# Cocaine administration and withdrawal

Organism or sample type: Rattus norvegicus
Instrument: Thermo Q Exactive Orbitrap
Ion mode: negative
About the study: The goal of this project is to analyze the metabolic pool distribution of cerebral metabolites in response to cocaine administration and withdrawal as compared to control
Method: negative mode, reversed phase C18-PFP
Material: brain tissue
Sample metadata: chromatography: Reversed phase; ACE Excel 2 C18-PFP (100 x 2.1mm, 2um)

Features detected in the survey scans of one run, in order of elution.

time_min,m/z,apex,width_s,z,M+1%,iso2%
0.92,540.2,3.0e4,2,1,21,6
0.92,199.1,1.3e4,3,-,-,-
0.92,297.2,1.1e4,2,1,15,-
0.92,668.1,1.3e4,2,1,21,-
0.92,333.1,1.2e4,2,1,21,-
0.92,346.2,1.0e4,2,1,27,-
0.92,587.0,9.4e3,4,-,-,-
0.92,545.2,9.1e3,3,-,-,-
0.92,482.3,8.5e3,2,1,32,-
0.92,647.0,8.1e3,2,1,38,-
0.93,196.1,3.8e4,2,-,-,-
0.93,862.1,2.5e4,2,1,35,14
0.94,867.1,3.7e4,3,1,42,19
0.94,265.1,1.6e4,2,1,19,-
0.95,357.1,1.2e4,2,-,-,-
0.96,949.1,1.1e4,2,1,41,16
0.96,263.1,9.6e3,2,-,-,-
0.96,853.0,5.2e3,2,1,45,-
0.96,305.1,2.0e4,2,1,16,6
0.96,187.1,1.6e4,2,1,22,-
0.96,205.0,6.8e3,3,-,-,-
0.96,123.1,5.5e3,2,-,-,-
0.97,245.2,2.6e4,2,1,11,-
0.97,372.2,2.5e4,2,1,23,8
0.99,363.0,4.0e4,2,1,15,2
0.99,243.0,3.0e4,2,1,16,-
1.00,111.0,3.9e4,2,-,-,-
1.00,255.1,2.8e4,3,1,13,-
1.00,413.2,1.8e4,5,1,25,-
1.00,767.0,1.0e4,5,-,-,-
1.00,125.0,6.2e3,2,-,-,-
1.00,303.1,4.4e4,3,-,-,-
1.00,192.0,3.6e4,3,1,13,6
1.00,249.0,1.4e4,2,1,21,-
1.00,147.0,1.1e4,3,-,-,-
1.02,926.2,7.6e3,11,1,35,-
1.02,299.1,5.4e3,4,-,-,-
1.03,349.2,3.7e4,2,1,17,-
1.03,262.0,1.0e4,2,1,16,-
1.03,230.2,7.4e3,2,-,-,-
1.03,196.0,7.3e3,2,-,-,-
1.03,304.1,6.4e3,4,-,-,-
1.03,259.1,6.1e3,2,-,-,-
1.04,631.1,2.2e4,2,-,-,-
1.04,397.1,2.0e4,2,1,18,7
1.04,245.1,1.2e4,2,1,20,-
1.04,154.1,7.4e3,3,-,-,-
1.04,330.3,6.4e3,2,-,-,-
1.04,447.1,5.3e3,2,-,-,-
1.04,405.1,4.0e4,2,1,19,11
1.04,253.1,1.9e4,3,-,-,-
1.04,121.1,1.4e4,4,-,-,-
1.04,628.1,8.5e3,2,-,-,-
1.04,337.1,5.6e3,3,-,-,-
1.04,729.1,5.5e3,3,1,31,-
1.05,976.0,1.8e4,3,1,38,-
1.05,533.1,1.4e4,3,1,30,16
1.05,157.1,1.1e4,3,1,15,-
1.05,271.1,6.1e3,3,-,-,-
1.06,145.1,1.0e4,2,-,-,-
1.06,217.1,8.8e3,3,-,-,-
1.06,458.2,5.3e3,2,-,-,-
1.07,242.0,2.2e4,2,-,-,-
1.07,925.2,1.7e4,11,-,-,-
1.08,165.0,4.5e4,6,1,12,-
1.08,254.1,1.4e4,2,-,-,-
1.10,849.0,6.7e3,6,1,62,-
1.11,767.1,1.1e4,3,1,37,15
1.11,358.1,7.4e3,3,-,-,-
1.11,299.1,3.5e4,3,-,-,-
1.11,269.1,1.6e4,2,1,17,-
1.11,414.0,7.6e3,3,-,-,-
1.11,831.1,5.4e3,3,-,-,-
1.12,286.0,1.4e4,2,1,16,-
1.12,251.1,7.5e3,2,1,24,-
1.13,355.1,1.5e4,3,1,19,-
1.13,276.1,1.3e4,5,-,-,-
1.13,168.1,1.1e4,2,-,-,-
1.14,577.3,2.8e4,3,1,24,6
1.14,322.2,6.7e3,2,1,26,-
1.15,300.1,5.7e3,5,-,-,-
1.16,233.1,1.4e4,2,1,16,-
1.16,237.1,5.3e3,3,-,-,-
1.16,277.2,5.2e3,2,-,-,-
1.17,361.2,6.3e3,2,-,-,-
1.18,494.2,3.4e4,2,1,12,8
1.18,359.1,1.3e4,2,1,17,-
1.18,287.1,7.7e3,2,1,31,-
1.18,929.1,5.3e3,2,-,-,-
1.20,168.0,4.4e4,2,1,15,-
1.20,180.1,1.5e4,3,-,-,-
1.20,413.2,8.4e3,2,-,-,-
1.20,306.2,8.2e3,2,1,23,-
1.20,216.1,8.1e3,2,-,-,-
1.20,167.2,8.0e3,4,-,-,-
1.20,222.1,6.2e3,2,-,-,-
1.20,230.2,6.2e3,2,-,-,-
1.20,256.2,6.1e3,2,-,-,-
1.20,203.1,5.4e3,2,1,17,-
1.20,358.1,1.6e4,2,-,-,-
1.21,368.2,6.7e3,3,1,27,-
1.24,235.0,7.3e3,4,-,-,-
1.24,191.0,1.1e4,4,-,-,-
1.24,205.1,5.2e3,6,-,-,-
1.25,206.0,2.4e4,3,-,-,-
1.25,236.0,2.4e4,4,1,17,-
1.25,446.9,6.7e3,2,1,31,-
1.25,277.1,6.4e3,4,-,-,-
1.25,192.0,6.3e3,4,1,23,-
1.25,299.1,6.3e3,2,-,-,-
1.26,466.1,9.9e3,2,1,29,-
1.28,461.2,7.1e3,2,-,-,-
1.28,230.1,5.9e3,3,-,-,-
1.29,335.0,1.9e4,2,1,19,11
1.30,405.2,7.5e3,2,1,29,-
1.30,901.3,6.1e3,3,1,25,-
1.31,342.2,2.7e4,2,1,16,-
1.31,575.2,2.6e4,3,-,-,-
1.31,275.2,6.5e3,2,-,-,-
1.31,280.1,5.9e3,2,-,-,-
1.32,273.1,2.1e4,2,-,-,-
1.32,398.2,1.3e4,2,-,-,-
1.32,137.1,9.5e3,2,-,-,-
1.32,504.3,7.8e3,2,-,-,-
1.32,476.2,6.6e3,1,-,-,-
1.32,367.2,6.4e3,2,-,-,-
1.32,473.1,8.6e3,2,1,22,-
1.33,656.3,3.5e4,2,1,21,5
1.33,370.1,1.5e4,2,1,22,-
1.33,192.0,5.4e3,2,-,-,-
1.34,802.9,6.6e3,1,-,-,-
1.34,515.0,5.8e3,1,-,-,-
1.34,302.2,5.2e3,3,-,-,-
1.35,738.0,4.3e4,2,-,-,-
1.35,224.1,1.8e4,2,-,-,-
1.35,148.1,1.2e4,2,-,-,-
1.35,788.3,6.5e3,2,-,-,-
1.36,188.0,1.5e4,3,1,16,-
1.36,399.1,1.4e4,2,1,24,-
1.36,116.1,8.5e3,3,-,-,-
1.36,841.4,7.5e3,2,1,35,-
1.36,581.2,6.9e3,2,1,34,-
1.36,859.2,6.2e3,2,1,49,-
1.36,503.1,6.2e3,2,-,-,-
1.36,930.1,5.7e3,3,1,78,-
1.36,545.3,5.3e3,2,-,-,-
1.36,401.2,3.8e4,2,1,34,-
1.36,358.2,1.8e4,2,-,-,-
1.36,556.4,1.0e4,4,-,-,-
1.36,266.1,6.4e3,2,-,-,-
1.37,274.1,4.0e4,2,1,13,11
1.37,661.9,1.2e4,2,-,-,-
1.37,272.2,9.0e3,3,-,-,-
1.37,340.2,5.5e3,3,-,-,-
1.38,433.2,9.8e3,2,-,-,-
1.38,359.2,8.8e3,2,1,37,-
1.39,200.1,7.5e3,2,-,-,-
1.39,269.1,7.1e3,2,-,-,-
1.39,341.1,7.1e3,2,-,-,-
1.39,235.1,6.2e3,3,-,-,-
1.39,223.0,5.4e3,2,-,-,-
1.39,509.2,5.4e3,2,-,-,-
1.39,155.1,1.8e4,2,1,7,-
1.39,149.1,1.4e4,2,-,-,-
1.39,289.0,1.4e4,2,-,-,-
1.39,178.1,1.1e4,2,-,-,-
1.39,384.2,9.1e3,2,-,-,-
1.39,495.2,8.5e3,1,-,-,-
1.39,473.2,8.1e3,2,1,39,-
1.39,190.1,7.8e3,2,-,-,-
1.39,472.2,6.8e3,2,-,-,-
1.39,573.6,6.1e3,2,-,-,-
1.39,511.1,5.5e3,3,-,-,-
1.39,482.0,5.3e3,2,-,-,-
1.40,386.2,2.2e4,2,1,25,17
1.40,220.1,2.1e4,3,1,24,-
1.40,197.1,7.7e3,12,-,-,-
1.40,434.2,6.4e3,3,-,-,-
1.40,370.2,6.4e3,2,-,-,-
1.40,409.2,6.4e3,2,1,32,-
1.40,191.2,5.5e3,2,-,-,-
1.40,314.2,5.4e3,2,-,-,-
1.40,329.1,2.9e4,2,1,17,-
1.40,179.1,2.3e4,2,1,20,-
1.40,423.0,1.5e4,2,1,39,-
1.40,417.1,1.1e4,2,1,40,25
1.40,173.1,9.1e3,2,-,-,-
1.41,702.2,3.0e4,4,-,-,-
1.41,381.2,2.5e4,2,1,21,-
1.41,310.1,2.3e4,2,1,21,10
1.41,404.2,1.7e4,2,1,26,-
1.41,461.3,1.6e4,2,-,-,-
1.41,554.0,1.1e4,2,-,-,-
1.41,298.1,7.4e3,2,-,-,-
1.42,529.1,5.6e3,3,-,-,-
1.43,116.1,2.0e4,2,1,13,-
1.43,146.1,1.1e4,2,1,9,-
1.43,678.2,8.2e3,1,1,64,-
1.43,282.2,6.8e3,4,-,-,-
1.43,88.0,6.6e3,2,-,-,-
1.43,547.2,6.6e3,4,-,-,-
1.43,286.1,5.7e3,3,-,-,-
1.43,842.9,5.2e3,3,-,-,-
1.43,374.1,2.0e4,2,-,-,-
1.43,386.2,9.0e3,3,-,-,-
1.43,380.2,8.0e3,2,-,-,-
1.43,231.2,7.6e3,3,-,-,-
1.43,302.1,6.8e3,2,-,-,-
1.43,371.2,5.2e3,4,-,-,-
1.44,490.0,1.1e4,3,-,-,-
1.44,125.1,1.1e4,2,1,13,-
1.44,435.2,5.8e3,2,-,-,-
1.45,501.2,4.2e4,2,1,24,-
1.45,290.1,2.8e4,2,-,-,-
1.45,160.1,2.0e4,2,-,-,-
1.45,400.1,1.2e4,2,1,27,-
1.45,622.2,8.7e3,2,-,-,-
1.45,201.2,6.1e3,2,-,-,-
1.45,422.2,6.0e3,2,-,-,-
1.45,455.2,5.4e3,2,1,25,-
1.46,317.2,1.0e4,2,-,-,-
1.46,454.2,9.9e3,2,-,-,-
1.46,836.9,5.5e3,3,1,35,-
1.46,307.2,5.2e3,2,-,-,-
1.46,236.1,2.9e4,2,1,16,9
1.46,453.2,1.7e4,2,-,-,-
1.46,494.8,1.7e4,2,1,28,-
1.46,224.1,1.6e4,2,-,-,-
1.46,506.2,1.0e4,2,1,35,-
1.46,272.2,1.0e4,2,-,-,-
1.46,118.1,9.4e3,2,-,-,-
1.46,473.0,6.3e3,1,-,-,-
1.46,389.1,5.9e3,3,1,35,-
1.47,353.2,7.0e3,2,-,-,-
1.47,484.0,6.7e3,2,-,-,-
1.47,270.2,6.4e3,3,-,-,-
1.47,394.2,6.0e3,2,-,-,-
1.48,167.1,2.9e4,2,1,11,-
1.48,350.0,1.9e4,5,1,20,21
1.48,345.1,7.1e3,3,-,-,-
1.48,465.2,6.1e3,3,1,42,-
1.49,221.1,2.9e4,2,1,7,-
1.49,324.1,2.1e4,2,1,21,26
1.49,219.1,1.2e4,2,-,-,-
1.49,438.1,7.7e3,2,-,-,-
1.49,628.8,5.3e3,1,-,-,-
1.49,206.1,1.7e4,2,-,-,-
1.49,301.1,9.7e3,2,-,-,-
1.49,141.1,7.5e3,2,-,-,-
1.49,689.9,5.8e3,2,-,-,-
1.49,289.2,5.3e3,3,-,-,-
1.50,259.2,2.8e4,2,1,18,-
1.50,216.0,2.8e4,2,1,11,-
1.50,622.0,1.3e4,2,1,34,24
1.50,302.1,1.2e4,2,-,-,-
1.50,700.2,7.0e3,2,1,55,-
1.50,475.2,6.4e3,3,-,-,-
1.51,274.0,4.0e4,2,-,-,-
1.51,460.3,1.3e4,2,-,-,-
1.51,229.2,1.1e4,2,-,-,-
1.51,688.3,8.6e3,3,1,65,-
1.51,258.1,8.5e3,2,-,-,-
1.51,574.2,6.9e3,2,-,-,-
1.51,436.2,5.9e3,2,-,-,-
1.52,257.1,2.7e4,2,-,-,-
1.52,680.1,2.2e4,2,-,-,-
1.52,476.2,1.6e4,2,1,36,-
1.52,305.2,1.1e4,2,-,-,-
1.52,503.2,9.6e3,2,1,44,-
1.52,663.1,7.9e3,2,-,-,-
1.52,627.1,6.8e3,2,-,-,-
1.52,451.1,5.6e3,3,-,-,-
1.52,228.1,5.5e3,3,-,-,-
1.52,882.0,5.4e3,3,-,-,-
1.53,736.1,3.3e4,2,1,40,-
1.53,681.0,1.8e4,2,1,50,24
1.53,812.0,1.6e4,1,1,35,-
1.53,973.1,1.2e4,2,1,31,-
1.53,606.2,6.9e3,2,1,42,-
1.53,468.2,6.6e3,2,-,-,-
1.53,452.2,6.3e3,6,-,-,-
1.53,685.2,5.4e3,2,-,-,-
1.53,567.2,3.4e4,2,1,28,7
1.53,835.1,3.4e4,2,1,38,-
1.53,330.1,2.5e4,2,-,-,-
1.53,279.1,1.3e4,2,1,10,-
1.53,865.9,8.3e3,2,-,-,-
1.54,542.9,3.5e4,2,1,36,-
1.54,810.8,1.4e4,2,-,-,-
1.54,551.0,1.1e4,3,1,37,-
1.54,598.1,9.0e3,2,-,-,-
1.54,557.2,8.5e3,2,1,29,-
1.54,712.1,7.7e3,2,-,-,-
1.55,208.1,2.0e4,2,1,13,9
1.55,719.2,6.6e3,3,1,49,-
1.55,317.1,5.5e3,4,-,-,-
1.56,591.3,3.8e4,2,1,31,11
1.56,859.0,3.0e4,2,1,35,-
1.56,229.2,2.2e4,2,1,15,-
1.56,420.2,1.8e4,2,1,29,-
1.56,986.9,5.5e3,2,1,56,-
1.56,393.1,1.1e4,2,1,34,-
1.56,713.0,8.2e3,2,-,-,-
1.56,264.2,6.5e3,3,1,30,-
1.56,232.1,6.1e3,2,-,-,-
1.56,810.3,5.2e3,2,-,-,-
1.57,761.1,3.7e4,2,1,32,-
1.57,372.2,2.5e4,2,1,18,-
1.57,663.9,1.4e4,2,-,-,-
1.57,369.2,1.4e4,2,1,18,-
1.57,378.2,1.2e4,2,-,-,-
1.57,753.3,1.1e4,2,1,50,-
1.58,170.1,1.8e4,2,-,-,-
1.58,945.9,1.3e4,2,1,56,26
1.58,243.1,1.0e4,3,-,-,-
1.58,824.9,2.1e4,2,1,47,-
1.58,141.4,1.0e4,2,-,-,-
1.58,663.1,8.4e3,2,-,-,-
1.58,150.1,5.5e3,3,-,-,-
1.59,694.9,2.9e4,2,1,41,-
1.59,977.7,2.7e4,1,1,61,-
1.59,316.1,2.3e4,2,-,-,-
1.59,768.9,1.6e4,1,1,32,-
1.59,435.1,1.6e4,4,-,-,-
1.59,330.1,1.1e4,3,-,-,-
1.59,895.9,8.8e3,2,1,72,28
1.59,288.1,8.1e3,2,-,-,-
1.59,587.1,7.1e3,2,1,44,-
1.59,453.2,7.1e3,2,-,-,-
1.59,881.8,6.6e3,2,1,45,-
1.59,331.1,6.4e3,3,-,-,-
1.59,326.2,6.4e3,3,-,-,-
1.59,486.0,5.5e3,3,-,-,-
1.60,301.1,6.4e3,2,-,-,-
1.61,383.2,1.8e4,2,-,-,-
1.61,327.2,1.4e4,2,1,19,-
1.61,256.2,1.2e4,2,-,-,-
1.61,364.1,7.4e3,2,-,-,-
1.61,612.3,6.1e3,4,1,50,-
1.61,434.2,5.8e3,11,-,-,-
1.62,393.1,2.4e4,2,1,20,-
1.62,419.3,1.3e4,1,-,-,-
1.62,137.0,1.1e4,5,-,-,-
1.62,590.1,8.9e3,2,-,-,-
1.62,445.2,7.7e3,2,1,35,-
1.62,325.2,7.5e3,2,-,-,-
1.62,245.1,7.2e3,2,-,-,-
1.62,162.0,6.8e3,2,-,-,-
1.62,454.2,6.3e3,2,-,-,-
1.63,542.3,1.7e4,2,1,38,12
1.63,677.2,1.2e4,2,1,53,-
1.63,386.2,9.0e3,2,-,-,-
1.63,971.6,5.7e3,2,1,54,-
1.64,344.0,4.3e4,2,1,20,-
1.64,316.1,1.9e4,2,1,31,-
1.64,581.2,6.3e3,2,-,-,-
1.65,488.1,2.4e4,4,1,33,13
1.65,210.1,2.3e4,2,1,20,-
1.65,164.1,2.2e4,2,-,-,-
1.65,192.0,7.8e3,2,-,-,-
1.65,650.2,7.1e3,3,-,-,-
1.66,464.2,1.2e4,2,1,36,-
1.66,269.1,1.2e4,3,-,-,-
1.66,933.3,3.2e4,2,1,38,20
1.66,175.0,1.4e4,4,-,-,-
1.66,418.1,8.6e3,2,-,-,-
1.66,174.1,6.9e3,4,-,-,-
1.66,325.1,6.1e3,2,-,-,-
1.66,232.1,5.9e3,2,-,-,-
1.67,250.1,3.3e4,2,-,-,-
1.67,227.1,2.2e4,2,-,-,-
1.67,500.2,1.3e4,2,1,28,29
1.67,475.2,1.2e4,2,1,42,-
1.67,350.2,9.5e3,1,-,-,-
1.67,266.2,7.0e3,2,-,-,-
1.68,400.2,3.2e4,2,-,-,-
1.68,259.1,2.0e4,2,-,-,-
1.68,635.2,1.0e4,3,1,36,-
1.68,129.0,6.2e3,6,-,-,-
1.68,365.2,5.4e3,3,-,-,-
1.69,314.1,3.9e4,2,1,23,-
1.69,371.2,3.3e4,2,1,16,12
1.69,229.2,1.8e4,2,-,-,-
1.69,244.2,1.5e4,2,-,-,-
1.69,263.2,6.8e3,3,-,-,-
1.69,683.9,6.0e3,2,1,44,-
1.70,454.2,8.0e3,4,1,33,-
1.70,257.2,2.3e4,2,-,-,-
1.70,256.2,1.7e4,4,-,-,-
1.70,194.0,1.4e4,2,-,-,-
1.70,125.0,1.2e4,2,-,-,-
1.70,274.1,9.0e3,3,-,-,-
1.70,253.2,8.0e3,2,-,-,-
1.70,331.1,7.3e3,2,-,-,-
1.70,496.0,6.9e3,2,-,-,-
1.71,854.2,4.0e4,2,1,38,19
1.71,258.2,2.6e4,2,-,-,-
1.71,281.2,1.2e4,3,-,-,-
1.71,876.2,5.3e3,2,-,-,-
1.72,447.2,6.9e3,5,-,-,-
